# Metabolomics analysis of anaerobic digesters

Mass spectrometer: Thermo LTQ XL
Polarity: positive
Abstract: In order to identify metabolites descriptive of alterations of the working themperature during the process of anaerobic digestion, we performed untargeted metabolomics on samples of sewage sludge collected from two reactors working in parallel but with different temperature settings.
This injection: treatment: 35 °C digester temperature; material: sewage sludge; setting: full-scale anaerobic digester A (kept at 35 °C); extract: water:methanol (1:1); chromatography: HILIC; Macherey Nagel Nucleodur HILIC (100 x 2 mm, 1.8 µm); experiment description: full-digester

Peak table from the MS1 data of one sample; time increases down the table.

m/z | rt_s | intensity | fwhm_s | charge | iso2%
691.035 | 1014 | 1.4e4 | 8 | - | -
109.075 | 1014 | 8.8e3 | 13 | - | -
112.895 | 1015 | 2.5e4 | 24 | - | -
165.965 | 1015 | 1.7e4 | 88 | - | -
180.987 | 1015 | 9.0e3 | 12 | - | -
218.033 | 1017 | 2.8e5 | 61 | - | -
158.996 | 1017 | 2.3e5 | 35 | - | -
146.094 | 1017 | 1.5e4 | 21 | - | -
197.960 | 1017 | 8.8e3 | 26 | - | -
242.284 | 1018 | 6.1e4 | 262 | - | -
183.047 | 1018 | 2.0e4 | 12 | - | -
286.107 | 1018 | 8.9e3 | 5 | - | -
286.119 | 1018 | 1.9e4 | 9 | - | -
199.001 | 1018 | 9.1e3 | 12 | - | -
317.989 | 1019 | 1.2e4 | 28 | - | -
177.006 | 1019 | 1.1e4 | 10 | - | -
200.014 | 1019 | 9.9e3 | 29 | - | -
74.096 | 1020 | 1.3e5 | 167 | - | -
183.061 | 1020 | 1.2e4 | 8 | - | -
144.981 | 1022 | 3.3e4 | 77 | - | -
165.050 | 1022 | 1.7e4 | 38 | - | -
256.939 | 1022 | 1.3e4 | 10 | - | -
155.154 | 1022 | 1.2e4 | 21 | - | -
464.305 | 1022 | 9.9e3 | 13 | - | -
309.097 | 1022 | 9.1e3 | 6 | - | -
503.376 | 1023 | 9.6e3 | 4 | - | -
98.975 | 1024 | 2.0e4 | 6 | - | -
480.279 | 1024 | 9.9e3 | 38 | - | -
114.091 | 1026 | 1.7e4 | 25 | - | -
146.094 | 1026 | 1.5e4 | 5 | - | -
117.113 | 1026 | 2.2e4 | 26 | - | -
256.954 | 1027 | 9.9e3 | 9 | - | -
164.114 | 1028 | 4.7e4 | 7 | - | -
81.987 | 1028 | 3.6e4 | 12 | - | -
316.001 | 1028 | 2.3e4 | 40 | - | -
104.107 | 1028 | 1.5e4 | 29 | - | -
124.095 | 1028 | 1.3e4 | 8 | - | -
524.305 | 1028 | 1.3e4 | 12 | - | -
551.353 | 1028 | 1.3e4 | 11 | - | -
199.001 | 1028 | 1.1e4 | 6 | - | -
164.103 | 1029 | 2.2e4 | 6 | - | -
164.120 | 1029 | 1.4e4 | 10 | - | -
164.098 | 1029 | 1.3e4 | 9 | - | -
682.029 | 1029 | 1.2e4 | 13 | - | -
150.094 | 1029 | 9.5e3 | 20 | - | -
288.117 | 1029 | 9.1e3 | 9 | - | -
112.896 | 1030 | 2.0e4 | 4 | - | -
183.061 | 1030 | 1.6e4 | 25 | - | -
256.949 | 1030 | 1.3e4 | 28 | - | -
691.235 | 1030 | 1.2e4 | 15 | - | -
195.122 | 1030 | 1.1e4 | 19 | - | -
139.990 | 1030 | 1.1e4 | 15 | - | -
325.068 | 1030 | 9.0e3 | 9 | - | -
104.992 | 1031 | 2.4e4 | 59 | - | -
98.975 | 1031 | 1.9e4 | 13 | - | -
358.367 | 1031 | 1.1e4 | 9 | - | -
105.042 | 1032 | 2.0e4 | 26 | - | -
208.990 | 1032 | 9.2e3 | 24 | - | -
167.963 | 1033 | 1.2e4 | 24 | - | -
69.044 | 1033 | 1.2e4 | 20 | - | -
118.086 | 1034 | 2.7e4 | 15 | - | -
77.071 | 1034 | 2.1e4 | 42 | - | -
166.112 | 1034 | 1.3e4 | 8 | - | -
168.122 | 1034 | 1.0e4 | 9 | - | -
261.130 | 1034 | 9.1e3 | 23 | - | -
306.263 | 1034 | 1.2e4 | 23 | - | -
268.098 | 1034 | 1.1e4 | 5 | - | -
197.956 | 1034 | 1.0e4 | 14 | - | -
183.047 | 1034 | 9.9e3 | 7 | - | -
165.115 | 1034 | 9.8e3 | 11 | - | -
197.960 | 1034 | 9.4e3 | 8 | - | -
682.229 | 1035 | 1.4e4 | 11 | - | -
286.106 | 1036 | 9.5e3 | 7 | - | -
330.336 | 1037 | 1.0e4 | 12 | - | -
267.171 | 1037 | 9.6e3 | 18 | - | -
200.019 | 1038 | 3.1e4 | 13 | - | -
114.091 | 1038 | 1.7e4 | 22 | - | -
83.060 | 1038 | 1.2e4 | 14 | - | -
268.103 | 1038 | 1.0e4 | 23 | - | -
286.118 | 1039 | 2.5e4 | 12 | - | -
358.367 | 1039 | 1.1e4 | 5 | - | -
158.985 | 1040 | 1.6e4 | 10 | - | -
146.093 | 1040 | 1.5e4 | 17 | - | -
164.079 | 1040 | 9.5e3 | 24 | - | -
96.921 | 1042 | 1.5e4 | 37 | - | -
200.018 | 1042 | 2.3e4 | 19 | - | -
256.939 | 1042 | 1.2e4 | 14 | - | -
199.001 | 1042 | 1.0e4 | 10 | - | -
114.892 | 1042 | 9.8e3 | 29 | - | -
200.031 | 1042 | 8.9e3 | 14 | - | -
200.027 | 1043 | 2.4e4 | 55 | - | -
164.117 | 1043 | 1.4e4 | 5 | - | -
699.840 | 1043 | 9.4e3 | 16 | - | -
130.158 | 1044 | 9.1e4 | 203 | - | -
81.987 | 1044 | 3.7e4 | 13 | - | -
256.953 | 1044 | 9.7e3 | 17 | - | -
64.015 | 1044 | 9.3e3 | 22 | - | -
163.132 | 1044 | 9.3e3 | 26 | - | -
243.287 | 1045 | 1.5e4 | 19 | - | -
200.029 | 1045 | 1.4e4 | 12 | - | -
155.154 | 1045 | 1.2e4 | 43 | - | -
158.996 | 1046 | 1.7e5 | 7 | - | -
153.089 | 1047 | 1.3e4 | 29 | - | -
158.985 | 1048 | 1.6e4 | 11 | - | -
267.171 | 1048 | 9.3e3 | 20 | - | -
104.992 | 1049 | 2.1e4 | 9 | - | -
98.975 | 1049 | 1.8e4 | 30 | - | -
590.425 | 1049 | 8.8e3 | 14 | - | -
287.116 | 1050 | 8.1e4 | 52 | - | -
112.895 | 1050 | 2.6e4 | 45 | - | -
166.113 | 1050 | 9.6e3 | 26 | - | -
114.893 | 1050 | 9.6e3 | 21 | - | -
81.987 | 1051 | 4.4e4 | 22 | - | -
286.119 | 1051 | 2.4e4 | 6 | - | -
146.094 | 1051 | 1.3e4 | 11 | - | -
124.086 | 1051 | 1.2e4 | 9 | - | -
165.109 | 1052 | 1.8e5 | 54 | - | -
158.996 | 1052 | 1.6e5 | 4 | - | -
286.108 | 1054 | 1.4e4 | 9 | - | -
691.234 | 1054 | 1.1e4 | 9 | - | -
87.091 | 1055 | 2.1e4 | 19 | - | -
98.975 | 1058 | 2.0e4 | 13 | - | -
60.063 | 1059 | 3.5e4 | 27 | - | -
166.114 | 1059 | 9.6e3 | 22 | - | -
164.140 | 1060 | 1.2e4 | 26 | - | -
326.066 | 1061 | 1.7e4 | 86 | - | -
164.099 | 1061 | 1.2e4 | 26 | - | -
164.119 | 1061 | 1.2e4 | 11 | - | -
223.005 | 1062 | 1.1e4 | 10 | - | -
199.001 | 1062 | 1.0e4 | 5 | - | -
166.113 | 1062 | 9.0e3 | 26 | - | -
167.964 | 1063 | 9.2e3 | 31 | - | -
202.018 | 1064 | 1.1e4 | 19 | - | -
158.996 | 1065 | 1.6e5 | 71 | - | -
524.304 | 1065 | 1.2e4 | 16 | - | -
241.528 | 1065 | 9.6e3 | 7 | - | -
181.028 | 1066 | 4.0e5 | 11 | - | -
164.105 | 1068 | 3.9e4 | 5 | - | -
118.086 | 1068 | 3.4e4 | 37 | - | -
286.120 | 1068 | 1.8e4 | 7 | - | -
198.950 | 1068 | 1.5e4 | 32 | - | -
117.113 | 1068 | 1.3e4 | 11 | - | -
286.108 | 1068 | 1.1e4 | 9 | - | -
287.116 | 1068 | 8.8e4 | 13 | - | -
256.951 | 1068 | 1.3e4 | 27 | - | -
455.347 | 1068 | 1.3e4 | 21 | - | -
330.336 | 1068 | 1.1e4 | 44 | - | -
325.069 | 1069 | 9.8e3 | 9 | - | -
77.071 | 1070 | 2.1e4 | 21 | - | -
200.019 | 1070 | 2.1e4 | 25 | - | -
268.096 | 1070 | 1.8e4 | 12 | - | -
325.073 | 1070 | 1.4e4 | 35 | - | -
590.425 | 1070 | 1.1e4 | 21 | - | -
204.994 | 1071 | 2.5e4 | 21 | - | -
150.094 | 1073 | 1.0e4 | 21 | - | -
200.026 | 1074 | 2.3e4 | 10 | - | -
141.005 | 1074 | 1.1e4 | 9 | - | -
277.477 | 1074 | 9.0e3 | 10 | - | -
164.114 | 1075 | 3.5e4 | 7 | - | -
98.975 | 1076 | 1.7e4 | 21 | - | -
77.071 | 1076 | 1.6e4 | 6 | - | -
87.091 | 1076 | 1.5e4 | 12 | - | -
199.180 | 1076 | 1.1e4 | 21 | - | -
105.042 | 1076 | 1.8e4 | 41 | - | -
166.112 | 1076 | 1.2e4 | 18 | - | -
243.287 | 1076 | 1.2e4 | 16 | - | -
206.991 | 1076 | 1.1e4 | 8 | - | -
181.028 | 1077 | 3.6e5 | 4 | - | -
268.098 | 1077 | 1.6e4 | 13 | - | -
255.989 | 1077 | 1.1e4 | 11 | - | -
109.076 | 1077 | 1.1e4 | 23 | - | -
317.989 | 1077 | 9.1e3 | 28 | - | -
165.109 | 1079 | 1.8e5 | 13 | - | -
286.119 | 1079 | 1.5e4 | 8 | - | -
286.122 | 1079 | 1.1e4 | 7 | - | -
164.098 | 1079 | 1.0e4 | 14 | - | -
140.001 | 1080 | 3.6e5 | 6 | - | -
325.072 | 1080 | 1.6e4 | 10 | - | -
198.950 | 1080 | 1.5e4 | 16 | - | -
524.306 | 1080 | 1.2e4 | 6 | - | -
124.086 | 1081 | 1.0e4 | 4 | - | -
199.001 | 1081 | 8.9e3 | 5 | - | -
507.328 | 1082 | 2.8e4 | 25 | - | -
65.019 | 1084 | 8.9e3 | 16 | - | -
77.071 | 1085 | 2.0e4 | 13 | - | -
98.975 | 1086 | 1.8e4 | 14 | - | -
183.061 | 1086 | 1.0e4 | 28 | - | -
143.994 | 1086 | 9.0e3 | 11 | - | -
83.060 | 1087 | 1.0e4 | 30 | - | -
165.050 | 1087 | 8.8e3 | 8 | - | -
124.094 | 1088 | 2.8e4 | 27 | - | -
568.332 | 1088 | 1.2e4 | 22 | - | -
87.091 | 1089 | 1.4e4 | 13 | - | -
256.939 | 1089 | 9.2e3 | 26 | - | -
104.992 | 1090 | 2.4e4 | 23 | - | -
286.107 | 1090 | 1.1e4 | 6 | - | -
241.528 | 1090 | 9.6e3 | 12 | - | -
193.143 | 1090 | 9.1e3 | 18 | - | -
223.005 | 1090 | 8.9e3 | 13 | - | -
164.106 | 1091 | 5.9e4 | 7 | - | -
158.984 | 1091 | 1.4e4 | 15 | - | -
455.347 | 1091 | 1.1e4 | 40 | - | -
420.280 | 1091 | 1.0e4 | 5 | - | -
59.061 | 1092 | 2.7e4 | 4 | - | -
463.302 | 1092 | 2.8e4 | 26 | - | -
206.991 | 1092 | 9.6e3 | 87 | - | -
302.305 | 1092 | 9.5e3 | 16 | - | -
524.305 | 1092 | 9.1e3 | 6 | - | -
140.001 | 1093 | 3.9e5 | 29 | - | -
200.027 | 1093 | 2.0e4 | 19 | - | -
166.113 | 1093 | 1.2e4 | 28 | - | -
298.994 | 1093 | 9.3e3 | 19 | - | -
146.093 | 1094 | 1.6e4 | 10 | - | -
166.106 | 1096 | 1.2e5 | 85 | 1 | -
81.987 | 1096 | 3.9e4 | 43 | - | -
112.896 | 1096 | 1.3e4 | 11 | - | -
691.034 | 1096 | 1.0e4 | 7 | - | -
255.989 | 1096 | 8.7e3 | 10 | - | -
325.072 | 1097 | 1.5e4 | 16 | - | -
104.106 | 1097 | 1.2e4 | 32 | - | -
200.042 | 1097 | 1.1e4 | 45 | - | -
305.156 | 1097 | 9.2e3 | 10 | - | -
164.079 | 1098 | 1.6e4 | 36 | - | -
164.140 | 1098 | 1.4e4 | 30 | - | -
243.287 | 1098 | 1.0e4 | 21 | - | -
464.305 | 1099 | 1.2e4 | 26 | - | -
165.109 | 1101 | 1.9e5 | 25 | - | -
242.087 | 1101 | 1.2e4 | 38 | - | -
267.171 | 1101 | 9.6e3 | 24 | - | -
286.119 | 1101 | 3.0e4 | 11 | - | -
98.975 | 1101 | 1.3e4 | 21 | - | -
220.021 | 1101 | 1.0e4 | 12 | - | -
411.321 | 1101 | 9.3e3 | 38 | - | -
200.019 | 1102 | 2.5e4 | 5 | - | -
105.042 | 1102 | 1.9e4 | 73 | - | -
114.091 | 1102 | 1.4e4 | 26 | - | -
200.018 | 1102 | 1.2e4 | 13 | - | -
268.103 | 1102 | 1.1e4 | 43 | - | -
158.985 | 1104 | 1.4e4 | 12 | - | -
136.940 | 1105 | 1.0e5 | 105 | - | -
139.991 | 1106 | 1.0e4 | 19 | - | -
330.336 | 1106 | 9.7e3 | 19 | - | -
199.180 | 1106 | 9.7e3 | 10 | - | -
146.093 | 1107 | 2.0e4 | 9 | - | -
200.027 | 1107 | 1.4e4 | 7 | - | -
124.086 | 1107 | 1.2e4 | 23 | - | -
590.424 | 1107 | 1.1e4 | 16 | - | -
101.071 | 1109 | 6.4e4 | 182 | - | -
288.117 | 1110 | 1.6e4 | 30 | - | -
325.073 | 1112 | 1.7e4 | 20 | - | -
146.099 | 1112 | 1.0e4 | 8 | - | -
64.015 | 1114 | 3.9e5 | 6 | - | -
286.120 | 1114 | 1.9e4 | 17 | - | -
164.106 | 1115 | 6.3e4 | 6 | - | -
59.059 | 1115 | 3.6e4 | 6 | - | -
112.895 | 1115 | 2.6e4 | 17 | - | -
200.026 | 1115 | 2.2e4 | 10 | - | -
200.018 | 1115 | 1.9e4 | 9 | - | -
158.986 | 1115 | 1.1e4 | 25 | - | -
165.109 | 1116 | 1.9e5 | 8 | - | -
200.027 | 1116 | 1.6e4 | 5 | - | -
141.005 | 1116 | 1.2e4 | 28 | - | -
286.118 | 1117 | 2.6e4 | 4 | - | -
286.108 | 1117 | 1.7e4 | 10 | - | -
60.045 | 1117 | 1.4e4 | 4 | - | -
155.154 | 1117 | 1.4e4 | 57 | - | -
286.106 | 1117 | 1.2e4 | 38 | - | -
219.036 | 1117 | 8.7e3 | 31 | - | -
200.019 | 1118 | 1.8e4 | 24 | - | -
306.263 | 1118 | 1.0e4 | 21 | - | -
66.149 | 1118 | 9.0e3 | 13 | - | -
83.060 | 1119 | 8.9e3 | 9 | - | -
140.001 | 1121 | 3.8e5 | 10 | - | -
117.113 | 1121 | 1.8e4 | 13 | - | -
204.141 | 1121 | 1.3e4 | 34 | - | -
166.113 | 1121 | 1.1e4 | 26 | - | -
112.896 | 1122 | 2.0e4 | 7 | - | -
325.069 | 1122 | 1.1e4 | 14 | - | -
131.162 | 1122 | 1.0e4 | 4 | - | -
150.094 | 1123 | 8.7e3 | 5 | - | -
590.425 | 1124 | 9.8e3 | 7 | - | -
144.982 | 1125 | 2.5e4 | 6 | - | -
164.120 | 1125 | 1.7e4 | 21 | - | -
146.093 | 1126 | 2.6e4 | 9 | - | -
153.090 | 1126 | 1.4e4 | 32 | - | -
202.027 | 1126 | 1.0e4 | 51 | - | -
464.305 | 1126 | 9.4e3 | 28 | - | -
256.938 | 1127 | 9.3e3 | 21 | - | -
140.001 | 1128 | 3.6e5 | 4 | - | -
165.109 | 1128 | 2.0e5 | 11 | - | -
164.116 | 1128 | 2.4e4 | 15 | - | -
114.091 | 1128 | 1.7e4 | 35 | - | -
104.992 | 1128 | 1.6e4 | 12 | - | -
220.021 | 1128 | 1.0e4 | 38 | - | -
524.305 | 1129 | 1.0e4 | 22 | - | -
167.110 | 1129 | 9.1e3 | 11 | - | -
611.356 | 1129 | 8.7e3 | 5 | - | -
74.096 | 1131 | 1.2e5 | 79 | - | -
158.996 | 1132 | 1.2e5 | 63 | - | -
267.172 | 1132 | 1.1e4 | 11 | - | -
268.102 | 1133 | 1.2e4 | 34 | - | -
590.426 | 1133 | 9.4e3 | 5 | - | -
165.109 | 1134 | 2.0e5 | 30 | - | -
98.975 | 1134 | 1.2e4 | 29 | - | -
302.305 | 1134 | 8.9e3 | 7 | - | -
77.071 | 1135 | 2.1e4 | 26 | - | -
146.099 | 1135 | 9.6e3 | 11 | - | -
330.336 | 1135 | 9.3e3 | 18 | - | -
286.108 | 1135 | 1.3e4 | 6 | - | -
81.987 | 1138 | 3.2e4 | 20 | - | -
166.113 | 1138 | 1.0e4 | 30 | - | -
59.059 | 1139 | 2.9e4 | 7 | - | -
82.970 | 1140 | 1.3e4 | 212 | - | -
398.002 | 1140 | 9.6e3 | 13 | - | -
104.992 | 1142 | 1.7e4 | 25 | - | -
256.951 | 1142 | 8.7e3 | 13 | - | -
140.001 | 1143 | 3.3e5 | 15 | - | -
268.097 | 1143 | 2.2e4 | 4 | - | -
87.091 | 1143 | 1.0e4 | 25 | - | -
199.180 | 1143 | 9.2e3 | 32 | - | -
88.075 | 1144 | 8.2e4 | 132 | - | -
105.042 | 1144 | 1.5e4 | 16 | - | -
167.110 | 1144 | 8.9e3 | 10 | - | -
286.122 | 1145 | 1.6e4 | 7 | - | -
200.027 | 1147 | 2.3e4 | 11 | - | -
138.938 | 1147 | 1.7e4 | 14 | - | -
139.990 | 1147 | 1.0e4 | 11 | - | -
199.001 | 1147 | 9.1e3 | 11 | - | -
406.202 | 1147 | 8.9e3 | 5 | - | -
112.895 | 1148 | 2.4e4 | 38 | - | -
268.097 | 1148 | 2.1e4 | 9 | - | -
241.049 | 1149 | 2.2e4 | 35 | - | -
364.091 | 1149 | 1.8e4 | 29 | - | -
286.105 | 1150 | 1.5e4 | 6 | - | -
165.115 | 1150 | 1.0e4 | 62 | - | -
124.086 | 1150 | 9.2e3 | 42 | - | -
287.116 | 1151 | 1.1e5 | 118 | - | -
164.116 | 1151 | 3.3e4 | 10 | - | -
118.086 | 1151 | 2.4e4 | 9 | - | -
146.094 | 1151 | 1.6e4 | 17 | - | -
325.073 | 1151 | 1.4e4 | 34 | - | -
104.107 | 1151 | 1.2e4 | 49 | - | -
164.120 | 1151 | 1.2e4 | 10 | - | -
193.142 | 1151 | 8.8e3 | 8 | - | -
568.331 | 1151 | 8.7e3 | 15 | - | -
74.096 | 1152 | 1.1e5 | 40 | - | -
455.347 | 1153 | 1.4e4 | 57 | - | -
83.060 | 1154 | 1.2e4 | 5 | - | -
590.425 | 1154 | 9.4e3 | 22 | - | -
286.119 | 1155 | 2.3e4 | 4 | - | -
262.981 | 1155 | 1.3e4 | 13 | - | -
220.020 | 1155 | 9.0e3 | 22 | - | -
81.987 | 1156 | 3.5e4 | 16 | - | -
158.985 | 1156 | 1.7e4 | 19 | - | -
150.094 | 1156 | 1.4e4 | 10 | - | -
164.140 | 1156 | 1.0e4 | 12 | - | -
114.091 | 1159 | 1.6e4 | 82 | - | -
146.980 | 1159 | 1.6e4 | 11 | - | -
241.528 | 1159 | 1.3e4 | 6 | - | -
503.375 | 1159 | 9.8e3 | 6 | - | -
60.057 | 1160 | 1.4e4 | 9 | - | -
104.106 | 1160 | 9.5e3 | 8 | - | -
109.076 | 1160 | 9.1e3 | 9 | - | -
87.091 | 1160 | 9.0e3 | 27 | - | -
164.097 | 1160 | 1.1e4 | 36 | - | -
243.287 | 1160 | 1.0e4 | 34 | - | -
164.104 | 1161 | 2.0e4 | 15 | - | -
165.965 | 1161 | 1.1e4 | 35 | - | -
242.087 | 1162 | 1.2e4 | 59 | - | -
199.180 | 1162 | 1.2e4 | 14 | - | -
81.044 | 1162 | 1.1e4 | 7 | - | -
326.066 | 1163 | 1.5e4 | 10 | - | -
204.016 | 1166 | 1.2e4 | 13 | - | -
60.057 | 1167 | 9.0e3 | 15 | - | -
268.103 | 1168 | 1.2e4 | 36 | - | -
164.123 | 1169 | 1.1e4 | 14 | - | -
459.351 | 1169 | 1.0e4 | 8 | - | -
81.987 | 1170 | 3.5e4 | 7 | - | -
146.093 | 1170 | 2.2e4 | 4 | - | -
286.122 | 1170 | 1.4e4 | 10 | - | -
105.042 | 1170 | 1.3e4 | 18 | - | -
200.027 | 1170 | 1.1e4 | 13 | - | -
202.027 | 1170 | 1.1e4 | 17 | - | -
66.149 | 1170 | 9.7e3 | 100 | - | -
77.071 | 1171 | 1.6e4 | 4 | - | -
286.108 | 1172 | 1.4e4 | 7 | - | -
114.892 | 1172 | 1.2e4 | 21 | - | -
164.098 | 1172 | 1.1e4 | 11 | - | -
124.086 | 1172 | 9.0e3 | 39 | - | -
117.113 | 1173 | 1.6e4 | 9 | - | -
164.120 | 1173 | 1.2e4 | 10 | - | -
306.263 | 1173 | 9.5e3 | 53 | - | -
165.109 | 1176 | 2.5e5 | 15 | 1 | 2
181.028 | 1178 | 2.9e5 | 22 | - | -
124.094 | 1178 | 2.8e4 | 7 | - | -
384.082 | 1178 | 1.7e4 | 62 | - | -
158.985 | 1178 | 1.1e4 | 54 | - | -
286.107 | 1179 | 1.9e4 | 21 | - | -
325.072 | 1179 | 1.5e4 | 22 | - | -
398.002 | 1179 | 9.9e3 | 6 | - | -
